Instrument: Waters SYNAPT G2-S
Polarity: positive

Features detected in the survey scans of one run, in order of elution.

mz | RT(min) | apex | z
359.037 | 1.38 | 2.3e3 | -
251.136 | 1.38 | 2.3e3 | -
187.058 | 1.38 | 2.3e3 | -
210.076 | 1.38 | 2.2e3 | -
189.044 | 1.38 | 2.2e3 | -
234.085 | 1.38 | 2.1e3 | -
381.019 | 1.38 | 1.6e3 | -
185.092 | 1.38 | 1.3e3 | -
283.080 | 1.38 | 7.0e2 | -
203.032 | 1.38 | 6.6e2 | -
299.055 | 1.38 | 6.0e2 | -
129.014 | 1.38 | 4.4e2 | -
284.125 | 1.38 | 3.2e2 | -
139.003 | 1.46 | 2.6e3 | -
212.103 | 1.46 | 2.5e3 | -
185.067 | 1.46 | 2.1e3 | -
243.073 | 1.46 | 2.1e3 | -
110.060 | 1.46 | 1.9e3 | -
197.043 | 1.46 | 1.7e3 | -
186.056 | 1.46 | 1.4e3 | -
209.042 | 1.46 | 1.0e3 | -
316.082 | 1.46 | 8.3e2 | -
122.059 | 1.46 | 5.2e2 | -
139.989 | 1.46 | 4.3e2 | -
279.094 | 1.52 | 2.8e3 | -
322.039 | 1.52 | 2.2e3 | -
254.045 | 1.52 | 1.9e3 | -
277.112 | 1.52 | 1.3e3 | -
113.964 | 1.52 | 1.1e3 | -
185.042 | 1.58 | 2.4e3 | -
207.024 | 1.58 | 2.2e3 | -
169.061 | 1.58 | 1.7e3 | -
363.059 | 1.58 | 1.6e3 | -
317.085 | 1.58 | 1.5e3 | -
193.046 | 1.58 | 1.2e3 | -
226.069 | 1.66 | 2.8e3 | -
158.082 | 1.71 | 3.0e3 | -
283.140 | 1.71 | 2.7e3 | -
209.092 | 1.71 | 2.2e3 | -
311.073 | 1.80 | 2.4e3 | -
